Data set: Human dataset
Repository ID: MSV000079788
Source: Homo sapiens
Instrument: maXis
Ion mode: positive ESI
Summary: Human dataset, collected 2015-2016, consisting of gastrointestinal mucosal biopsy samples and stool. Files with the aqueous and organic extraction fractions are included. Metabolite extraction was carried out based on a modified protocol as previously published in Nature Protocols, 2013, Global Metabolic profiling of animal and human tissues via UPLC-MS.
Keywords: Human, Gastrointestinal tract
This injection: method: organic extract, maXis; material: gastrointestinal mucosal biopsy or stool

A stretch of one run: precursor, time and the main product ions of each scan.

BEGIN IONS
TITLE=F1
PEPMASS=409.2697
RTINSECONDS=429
169.026 100
113.000 78
184.073 47
264.267 34
125.000 27
170.028 13
265.273 13
294.017 11
222.231 10
101.062 9
282.068 8
97.968 8
115.965 8
97.103 8
189.039 8
142.007 8
94.991 8
116.079 8
149.020 7
255.113 7
185.078 7
195.136 7
END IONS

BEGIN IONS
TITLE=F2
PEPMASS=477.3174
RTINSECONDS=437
477.314 100
337.158 9
339.285 8
475.323 6
127.041 6
184.093 6
123.120 5
194.024 5
136.123 5
293.145 5
373.174 5
140.895 5
266.074 5
295.932 5
208.933 5
343.729 5
184.927 5
215.090 4
291.005 4
235.144 4
245.920 4
250.074 4
END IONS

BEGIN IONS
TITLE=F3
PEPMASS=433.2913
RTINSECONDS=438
433.290 100
391.186 15
293.136 10
409.198 9
133.931 8
184.071 8
187.079 7
265.270 7
321.239 7
383.775 6
122.111 6
323.249 6
375.188 5
413.148 5
361.212 5
164.992 5
295.139 5
337.196 5
201.025 5
220.956 5
326.103 5
241.190 5
END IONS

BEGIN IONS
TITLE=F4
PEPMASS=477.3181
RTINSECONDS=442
477.315 100
339.291 11
337.160 10
113.039 9
410.925 7
443.165 7
208.924 7
239.132 7
380.154 7
462.811 7
219.181 7
370.764 7
388.258 7
400.933 7
171.065 6
411.191 6
163.113 6
439.978 6
184.922 6
185.019 6
314.950 6
326.868 6
END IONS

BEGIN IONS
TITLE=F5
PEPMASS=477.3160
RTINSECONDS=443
477.317 100
390.376 14
259.126 14
164.062 14
156.893 14
243.123 13
136.929 13
377.411 13
272.218 13
277.994 13
339.289 12
355.219 12
219.967 12
337.268 12
136.109 12
156.078 12
231.171 12
345.937 12
209.128 12
276.164 12
210.932 11
170.086 11
END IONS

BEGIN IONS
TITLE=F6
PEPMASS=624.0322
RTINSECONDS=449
622.029 100
540.005 15
477.987 8
558.016 5
475.994 5
393.970 4
455.986 3
624.034 3
415.973 3
331.953 3
413.974 2
END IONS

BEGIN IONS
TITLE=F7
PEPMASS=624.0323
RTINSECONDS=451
622.029 100
540.005 11
477.988 7
558.016 5
475.994 4
393.970 4
413.976 3
455.987 3
415.971 3
624.031 2
END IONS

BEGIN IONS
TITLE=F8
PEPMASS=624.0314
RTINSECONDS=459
622.029 100
540.005 13
477.990 5
558.016 4
475.991 3
624.031 3
413.975 3
455.986 3
393.971 2
END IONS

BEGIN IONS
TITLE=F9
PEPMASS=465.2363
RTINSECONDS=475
465.237 100
409.172 15
285.177 9
294.319 8
184.074 7
349.038 6
410.173 6
252.910 6
173.999 5
180.043 5
197.084 5
122.976 5
337.241 5
135.128 5
248.938 5
268.938 5
447.338 5
161.059 5
326.225 5
347.299 5
141.136 5
182.900 5
END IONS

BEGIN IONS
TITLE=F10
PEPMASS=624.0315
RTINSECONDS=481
622.028 100
540.004 13
477.987 6
558.014 5
455.985 3
393.969 3
475.991 3
413.974 3
624.031 3
415.971 2
END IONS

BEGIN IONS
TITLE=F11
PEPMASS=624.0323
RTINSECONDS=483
622.029 100
540.006 13
558.014 7
477.988 6
393.971 3
455.988 3
475.994 3
624.031 3
413.974 3
415.971 2
541.008 2
END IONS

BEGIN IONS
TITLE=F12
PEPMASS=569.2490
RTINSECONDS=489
569.248 100
184.072 16
282.276 11
419.176 10
405.303 8
567.222 8
191.177 8
395.309 8
312.777 8
443.290 7
341.314 7
366.250 7
417.324 7
181.106 7
215.177 7
334.760 6
389.850 6
131.080 6
363.183 6
252.874 6
281.135 6
238.929 6
END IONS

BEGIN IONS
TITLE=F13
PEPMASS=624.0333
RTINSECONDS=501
622.029 100
540.005 12
477.989 5
558.013 5
475.992 4
393.968 3
455.986 3
624.032 3
413.978 3
331.953 2
541.009 2
415.970 2
END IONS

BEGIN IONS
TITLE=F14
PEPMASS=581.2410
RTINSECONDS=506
525.177 100
239.047 46
393.084 42
581.239 42
469.116 39
526.182 32
337.019 22
155.012 15
147.116 12
179.110 12
219.172 10
579.344 9
397.368 9
527.200 9
394.085 8
163.103 8
221.045 7
149.131 7
331.017 7
148.121 7
431.203 7
470.116 7
END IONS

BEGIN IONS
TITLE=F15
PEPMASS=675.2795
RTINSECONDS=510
675.281 100
184.071 22
409.171 6
410.174 4
471.131 3
370.967 3
472.130 3
219.137 3
359.702 2
408.952 2
305.174 2
420.240 2
304.973 2
367.186 2
141.020 2
185.081 2
197.040 2
349.239 2
201.149 2
321.235 2
443.219 2
183.142 2
END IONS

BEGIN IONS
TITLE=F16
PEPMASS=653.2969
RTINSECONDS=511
653.298 100
369.182 94
313.119 59
597.238 53
367.166 48
337.311 47
181.028 39
184.071 30
370.185 30
598.240 29
239.048 22
351.229 21
596.221 19
175.018 19
264.264 19
338.310 18
373.209 17
227.043 16
599.249 15
386.037 15
179.108 14
362.095 14
END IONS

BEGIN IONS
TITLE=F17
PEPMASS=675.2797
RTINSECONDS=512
675.278 100
184.072 34
409.168 12
382.242 10
373.212 9
673.267 9
353.150 8
339.219 8
264.264 7
402.415 7
379.000 7
655.294 7
231.887 7
194.983 6
439.165 6
150.135 6
361.204 6
440.065 6
482.821 6
489.135 6
179.070 6
330.236 6
END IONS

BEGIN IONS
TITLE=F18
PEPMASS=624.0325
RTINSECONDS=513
622.028 100
540.004 13
477.988 6
558.013 4
475.992 4
393.969 4
624.031 3
455.984 3
331.952 2
413.975 2
415.972 2
END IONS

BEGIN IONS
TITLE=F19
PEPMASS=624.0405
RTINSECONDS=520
622.035 100
540.010 15
477.994 6
393.973 5
558.020 5
455.990 4
624.039 4
475.996 4
413.978 3
351.963 3
415.976 3
331.956 2
541.013 2
END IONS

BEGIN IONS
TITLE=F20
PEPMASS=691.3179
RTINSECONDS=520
643.260 100
691.316 66
644.261 53
455.140 33
409.176 32
413.314 28
184.075 24
410.178 20
375.144 18
645.243 17
209.087 17
251.050 17
409.781 16
525.234 16
320.783 15
510.286 15
540.006 15
565.871 15
380.856 14
242.081 14
359.216 14
568.697 14
END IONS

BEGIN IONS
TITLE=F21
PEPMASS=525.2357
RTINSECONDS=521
525.236 100
391.163 12
235.052 5
523.545 4
445.280 3
153.070 3
353.883 3
104.110 3
404.007 3
433.357 3
449.725 3
280.981 3
498.722 3
352.988 3
365.235 3
505.267 3
137.136 3
203.141 3
263.083 3
163.141 3
233.164 3
294.164 3
END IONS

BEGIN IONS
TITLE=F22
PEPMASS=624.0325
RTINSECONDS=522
622.029 100
540.005 16
558.015 6
477.989 5
475.992 4
393.969 4
413.976 3
624.035 3
455.987 3
541.005 2
415.972 2
331.956 2
END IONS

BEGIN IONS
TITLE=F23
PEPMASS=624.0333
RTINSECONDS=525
622.029 100
540.005 15
477.989 6
558.015 5
393.970 4
475.992 4
455.985 3
624.030 3
END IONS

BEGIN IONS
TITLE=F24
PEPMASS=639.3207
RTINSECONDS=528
353.186 100
639.316 64
583.263 41
527.194 31
282.276 29
584.260 28
279.119 25
297.125 24
433.147 23
175.015 22
184.070 21
147.020 19
101.060 18
133.100 17
274.084 17
264.267 17
301.163 17
353.244 16
129.056 16
149.134 15
251.133 14
216.157 14
END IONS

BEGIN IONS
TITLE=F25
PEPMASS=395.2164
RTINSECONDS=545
174.990 100
189.003 73
184.983 72
158.994 70
170.993 67
185.008 65
173.008 55
199.024 43
313.162 42
116.972 33
198.998 33
130.998 31
190.999 29
176.984 29
142.999 28
156.979 28
187.025 27
331.175 26
181.052 25
167.033 24
186.978 23
184.072 23
END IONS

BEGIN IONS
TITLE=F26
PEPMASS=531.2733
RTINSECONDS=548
119.086 100
147.119 18
529.397 17
120.091 17
135.080 16
133.065 15
263.125 15
105.073 13
246.126 13
219.101 12
81.953 12
157.102 12
529.431 12
125.003 12
302.978 11
346.192 11
365.197 11
119.110 11
347.769 11
342.246 11
294.154 11
260.045 10
END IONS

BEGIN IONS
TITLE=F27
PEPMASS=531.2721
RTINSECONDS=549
119.086 100
529.396 25
120.087 18
263.131 13
265.181 13
123.121 12
419.304 12
135.126 11
399.200 11
169.090 11
178.940 11
107.084 11
199.107 11
133.066 11
367.179 11
134.076 11
136.063 11
149.134 10
377.319 10
111.046 10
225.106 10
156.090 10
END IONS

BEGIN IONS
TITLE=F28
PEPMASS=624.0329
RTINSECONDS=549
622.029 100
540.006 13
558.015 6
477.990 5
393.971 3
475.992 3
455.987 3
541.008 3
624.035 2
413.976 2
415.970 2
END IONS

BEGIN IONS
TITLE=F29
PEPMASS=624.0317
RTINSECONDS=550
622.029 100
540.006 14
558.014 5
475.992 5
477.988 5
455.985 4
393.970 4
413.977 3
624.033 3
415.972 3
331.954 2
END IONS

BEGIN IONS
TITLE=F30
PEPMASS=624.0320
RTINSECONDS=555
622.028 100
540.005 12
477.988 6
558.014 4
624.032 3
475.992 3
393.970 3
413.975 2
541.007 2
415.972 2
END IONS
